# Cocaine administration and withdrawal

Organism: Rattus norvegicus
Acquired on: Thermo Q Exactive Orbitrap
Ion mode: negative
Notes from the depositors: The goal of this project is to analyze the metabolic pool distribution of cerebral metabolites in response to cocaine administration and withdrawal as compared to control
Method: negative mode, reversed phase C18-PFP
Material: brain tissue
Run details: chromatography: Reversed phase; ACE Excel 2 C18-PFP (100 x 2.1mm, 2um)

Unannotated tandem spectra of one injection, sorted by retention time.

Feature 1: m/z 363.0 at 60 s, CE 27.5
strong (>30%): 181.1

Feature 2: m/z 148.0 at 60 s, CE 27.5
strong (>30%): 148.0
medium (5-30%): 119.0 120.0
weak (<5%): 129.0 121.1 130.0 104.1 146.0 103.0 92.1

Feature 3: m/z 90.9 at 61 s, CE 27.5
strong (>30%): 90.9
medium (5-30%): 70.9 59.1 89.0

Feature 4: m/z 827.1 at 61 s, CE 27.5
strong (>30%): 665.1 503.0 749.0
medium (5-30%): 766.9 587.1 707.2 442.9 341.1 383.2 485.1
weak (<5%): 545.2 323.2 604.8 442.3 586.3 340.4

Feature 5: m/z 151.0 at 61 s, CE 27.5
strong (>30%): 151.0
medium (5-30%): 50.1 100.0
weak (<5%): 136.0

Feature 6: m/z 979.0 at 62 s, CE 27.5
strong (>30%): 827.1
medium (5-30%): 665.1 323.1 749.1 707.4
weak (<5%): 587.1 502.9 604.7 766.7 828.1

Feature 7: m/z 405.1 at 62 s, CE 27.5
strong (>30%): 151.0
medium (5-30%): 282.9 272.9
weak (<5%): 272.1 282.0 212.0

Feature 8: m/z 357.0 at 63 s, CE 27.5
strong (>30%): 277.1
medium (5-30%): 278.2
weak (<5%): 275.0 232.1

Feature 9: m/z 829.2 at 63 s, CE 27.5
strong (>30%): 666.1 665.0 503.0 504.1 750.1
medium (5-30%): 588.0 605.9 323.1 768.0 587.0 340.9 604.8 749.3 708.3 545.1 546.3 324.3 342.1 767.2 442.7 707.2
weak (<5%): 443.8 384.0 502.4 424.9 484.9 667.0 810.2

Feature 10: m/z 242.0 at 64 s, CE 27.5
strong (>30%): 162.0
medium (5-30%): 163.1

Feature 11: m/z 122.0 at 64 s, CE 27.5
strong (>30%): 122.0
medium (5-30%): 78.0
weak (<5%): 77.0

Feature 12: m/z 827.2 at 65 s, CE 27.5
strong (>30%): 665.1 503.0
medium (5-30%): 749.1 767.0 341.0 604.9 587.0 707.3 545.2 442.8
weak (<5%): 485.2 383.1 424.9 323.1 766.2 586.2

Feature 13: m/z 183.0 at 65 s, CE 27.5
strong (>30%): 165.0

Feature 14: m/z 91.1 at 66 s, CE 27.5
strong (>30%): 90.9
medium (5-30%): 70.9 58.9
weak (<5%): 89.0

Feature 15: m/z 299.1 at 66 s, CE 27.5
strong (>30%): 166.9
weak (<5%): 237.1 168.0 239.1 219.0 96.9

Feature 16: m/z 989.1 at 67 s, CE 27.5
strong (>30%): 827.0 665.1
medium (5-30%): 323.0 707.3 587.0 749.2 767.0 502.9 869.3 911.1
weak (<5%): 928.7 545.3 605.2 485.1 604.6 502.3

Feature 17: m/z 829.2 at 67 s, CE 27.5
strong (>30%): 666.1 665.1 503.1 504.0 750.1
medium (5-30%): 768.0 749.1 588.0 766.9 442.8 340.8 708.3 587.0 443.9 809.9
weak (<5%): 383.1 605.9 667.0 485.1 545.1 342.0 502.4 486.1 546.3 707.3 751.2 604.6 505.1

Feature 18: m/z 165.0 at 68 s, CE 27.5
strong (>30%): 164.9 136.9
medium (5-30%): 148.9 138.1
weak (<5%): 121.1 123.0

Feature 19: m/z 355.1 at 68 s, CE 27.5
strong (>30%): 311.1 293.1
weak (<5%): 312.2 294.2 201.0 337.2

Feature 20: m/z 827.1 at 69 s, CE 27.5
strong (>30%): 749.1 665.0 503.0 485.2 809.3 545.3
medium (5-30%): 587.1 766.8 707.4 604.7 383.2 341.0 442.9 808.6 586.4 647.2
weak (<5%): 467.2 323.2 424.4 657.1 412.9 648.3 749.7 791.3 425.4

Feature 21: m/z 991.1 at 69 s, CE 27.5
strong (>30%): 828.2 485.2 486.2 666.0 827.3 912.1
medium (5-30%): 665.0 750.1 929.9 606.2 870.3 605.1 749.3 911.4 768.1 708.2 383.2
weak (<5%): 384.2 707.3 767.0 869.3 323.1 829.1

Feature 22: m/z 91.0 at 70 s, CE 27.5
strong (>30%): 90.9
medium (5-30%): 71.0 59.0
weak (<5%): 88.9

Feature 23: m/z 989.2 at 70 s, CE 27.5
strong (>30%): 827.0 665.0 485.2
medium (5-30%): 911.1 749.1 605.1 869.3 707.3 929.1 767.0 503.1 383.2
weak (<5%): 545.2 647.0 587.1 340.9 971.1 574.7 910.5 323.1

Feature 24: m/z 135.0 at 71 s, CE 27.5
strong (>30%): 134.9
weak (<5%): 91.9 90.9

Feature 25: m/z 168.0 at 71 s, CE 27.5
strong (>30%): 124.0 148.0
weak (<5%): 149.0 151.1 168.2 150.0

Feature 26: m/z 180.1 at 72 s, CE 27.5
strong (>30%): 162.9
medium (5-30%): 118.9 179.9 136.0 93.0 164.1
weak (<5%): 150.9 137.0 71.9 161.0 120.0

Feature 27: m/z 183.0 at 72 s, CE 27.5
strong (>30%): 164.9
weak (<5%): 139.1

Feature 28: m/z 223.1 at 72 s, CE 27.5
strong (>30%): 205.9
medium (5-30%): 205.0

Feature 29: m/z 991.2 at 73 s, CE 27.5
strong (>30%): 828.1 666.0 665.0 827.2 912.2 485.3 486.2
medium (5-30%): 750.1 606.0 930.1 605.0 768.1 870.3 504.1 503.1 749.0 708.3 911.3 829.1 766.9
weak (<5%): 383.2 929.4 667.2 546.2 384.3 707.3 648.1 913.3

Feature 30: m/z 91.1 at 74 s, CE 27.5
strong (>30%): 90.9
medium (5-30%): 70.9 59.0 89.0

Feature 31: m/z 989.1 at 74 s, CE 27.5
strong (>30%): 827.0 665.0 485.1
medium (5-30%): 911.1 749.2 605.2 929.1 502.9 767.1 707.3 869.3 383.2 545.3
weak (<5%): 587.0 647.1 748.6 604.6 341.1 574.8 442.9

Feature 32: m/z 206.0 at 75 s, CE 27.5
strong (>30%): 162.0 188.0
medium (5-30%): 108.0 177.0
weak (<5%): 143.9 160.0 178.1 163.1

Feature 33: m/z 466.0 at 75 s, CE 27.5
strong (>30%): 223.1
medium (5-30%): 206.0 161.9 205.0
weak (<5%): 188.0 147.1 435.2

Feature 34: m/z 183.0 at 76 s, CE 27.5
strong (>30%): 165.0
weak (<5%): 138.9

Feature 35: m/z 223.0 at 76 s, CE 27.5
strong (>30%): 206.0 205.0

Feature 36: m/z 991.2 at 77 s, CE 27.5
strong (>30%): 666.1 828.0 665.2 827.2 912.2 750.1
medium (5-30%): 503.2 911.6 930.1 504.2 768.0 606.1 749.2 605.0 870.4 708.3 929.5 767.0 546.3 545.2 707.5 340.9 972.0
weak (<5%): 588.0 575.9 664.5 574.9 648.2

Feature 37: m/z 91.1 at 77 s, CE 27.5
strong (>30%): 90.9
medium (5-30%): 70.9 58.9
weak (<5%): 89.0

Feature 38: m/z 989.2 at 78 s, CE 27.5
strong (>30%): 827.1 665.1 911.1
medium (5-30%): 749.0 605.0 971.2 503.2 545.2 707.3 767.2 664.5 826.5 929.1 502.6 340.9 575.0 869.3
weak (<5%): 647.0 586.9 766.6 442.9 485.2 809.0 574.3 425.0 953.2 604.1 917.5

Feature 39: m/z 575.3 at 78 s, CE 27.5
strong (>30%): 545.3 536.1 515.5 494.2
medium (5-30%): 463.8 531.2 352.9 434.2 536.8 350.2 222.3 499.9 554.3 566.0 557.3
weak (<5%): 532.1 458.3 354.9 530.2 509.2 214.0 383.0 358.8 557.9 462.6 553.3 369.1 427.8

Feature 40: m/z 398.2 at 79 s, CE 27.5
strong (>30%): 218.0
medium (5-30%): 219.0 175.0
weak (<5%): 176.1 162.0

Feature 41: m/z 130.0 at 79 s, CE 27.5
strong (>30%): 130.1

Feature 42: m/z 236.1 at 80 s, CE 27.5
strong (>30%): 192.1

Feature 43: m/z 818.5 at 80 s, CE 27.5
strong (>30%): 737.2 758.3 779.3 788.2
medium (5-30%): 677.2 707.2 698.2 656.1 656.7
weak (<5%): 626.2 687.1 485.3 800.2 738.1 781.3 323.2 566.3 575.3 597.3 537.3

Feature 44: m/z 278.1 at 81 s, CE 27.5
strong (>30%): 188.0 230.1
medium (5-30%): 260.0 218.1 116.0 160.9 101.0 158.2
weak (<5%): 200.1 206.0 242.0

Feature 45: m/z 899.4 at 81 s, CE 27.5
strong (>30%): 818.2 860.3 839.4 869.2 737.2
medium (5-30%): 779.1 758.3 788.2 707.2 698.3
weak (<5%): 647.4 809.5 779.8 759.0 820.4 677.2 826.8 485.2 861.0 737.9 819.4 648.1 656.3 665.0 840.6 825.2

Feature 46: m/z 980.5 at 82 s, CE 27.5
strong (>30%): 899.3 941.2 920.3 818.3
medium (5-30%): 839.4 950.5 860.2 869.2 779.3 728.4 788.1 941.9
weak (<5%): 949.8 809.3 665.1 545.3 758.4 827.1 485.2 923.2 962.2 919.0 737.3 901.4 819.5 738.0 953.3 707.8

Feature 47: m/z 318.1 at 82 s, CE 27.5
strong (>30%): 274.0

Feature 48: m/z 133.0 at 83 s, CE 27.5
strong (>30%): 133.0

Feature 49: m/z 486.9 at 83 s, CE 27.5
strong (>30%): 243.1
weak (<5%): 200.1

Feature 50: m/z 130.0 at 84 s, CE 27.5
strong (>30%): 130.1

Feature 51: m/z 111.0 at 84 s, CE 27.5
strong (>30%): 111.1
